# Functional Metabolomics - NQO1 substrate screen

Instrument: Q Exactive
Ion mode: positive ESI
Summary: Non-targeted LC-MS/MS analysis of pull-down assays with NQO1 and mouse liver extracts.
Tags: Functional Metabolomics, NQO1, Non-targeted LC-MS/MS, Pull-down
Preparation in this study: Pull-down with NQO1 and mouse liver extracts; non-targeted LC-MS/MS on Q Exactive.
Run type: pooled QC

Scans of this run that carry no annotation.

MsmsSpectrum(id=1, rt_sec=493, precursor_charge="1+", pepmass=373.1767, msms=[(282.0453,12),(282.0764,294),(300.0871,1000),(328.1183,180)])

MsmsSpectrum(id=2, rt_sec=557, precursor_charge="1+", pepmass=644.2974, msms=[(268.0972,1000),(286.1078,217),(300.1235,442)])

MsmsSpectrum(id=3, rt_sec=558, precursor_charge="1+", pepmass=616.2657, msms=[(268.0971,1000),(286.1076,216),(300.1234,278),(300.1584,10)])

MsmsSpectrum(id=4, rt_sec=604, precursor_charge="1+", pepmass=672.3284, msms=[(268.0970,1000),(286.1075,207),(314.1388,391)])

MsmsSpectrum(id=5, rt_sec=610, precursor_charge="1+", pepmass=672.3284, msms=[(268.0971,1000),(286.1077,235),(314.1389,454)])

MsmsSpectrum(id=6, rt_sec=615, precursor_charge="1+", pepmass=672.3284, msms=[(91.8895,13),(114.9654,12),(193.8815,10),(268.0665,17),(268.0972,1000),(286.1080,177),(312.8462,12),(314.1390,333)])

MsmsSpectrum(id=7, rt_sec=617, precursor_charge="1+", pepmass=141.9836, msms=[(56.9654,95),(59.0610,33),(59.9308,137),(59.9615,30),(60.0450,44),(67.9935,53),(68.9093,29),(74.9755,35),(76.9986,405),(77.9411,34),(77.9964,182),(79.0213,63),(86.0037,567),(87.0016,384),(87.0060,53),(89.0085,187),(95.0093,67),(96.0064,44),(98.0134,444),(100.0146,55),(100.9572,199),(101.0032,302),(101.0602,32),(107.0190,79),(109.0196,81),(110.0174,96),(118.9675,1000),(141.9837,64)])

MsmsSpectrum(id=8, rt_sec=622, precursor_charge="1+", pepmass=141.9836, msms=[(56.9654,91),(59.9308,170),(60.0450,63),(76.9986,397),(77.9965,189),(79.0217,67),(81.0173,84),(86.0038,563),(87.0016,379),(89.0083,253),(95.0094,170),(96.0069,56),(98.0133,439),(100.0145,52),(100.9569,258),(101.0033,404),(107.0190,67),(109.0195,58),(110.0176,40),(118.9675,1000),(141.9834,99)])

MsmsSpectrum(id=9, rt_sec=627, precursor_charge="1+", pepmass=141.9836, msms=[(56.9655,80),(59.9309,91),(76.9987,225),(77.9966,178),(79.0217,41),(86.0038,435),(87.0017,252),(89.0084,216),(95.0093,46),(96.0074,36),(98.0135,258),(100.0148,43),(100.9569,257),(101.0032,238),(107.0180,58),(109.0199,66),(110.0181,38),(111.9393,33),(118.9675,1000),(122.8554,33),(141.9842,60)])

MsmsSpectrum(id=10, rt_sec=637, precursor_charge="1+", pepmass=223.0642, msms=[(73.0288,69),(96.9720,265),(112.9667,470),(140.9619,774),(149.0237,123),(158.9722,292),(159.0061,93),(176.9809,321),(181.9887,111),(199.9964,339),(207.0318,120),(209.0132,171),(210.9890,93),(223.0639,1000)])

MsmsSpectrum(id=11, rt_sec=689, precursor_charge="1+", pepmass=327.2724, msms=[(50.8978,13),(53.9941,13),(57.0705,16),(62.0060,13),(69.0703,23),(77.0057,475),(81.0702,43),(83.0857,37),(89.0598,26),(90.9768,23),(95.0161,1000),(95.0853,28),(97.1013,46),(109.0320,31),(109.1016,26),(111.1167,22),(118.0319,127),(123.1168,16),(309.2627,54),(327.2725,368)])

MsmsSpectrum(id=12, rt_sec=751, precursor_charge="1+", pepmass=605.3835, msms=[(91.8851,146),(91.8911,132),(226.0954,66),(294.1361,80),(537.3954,1000)])
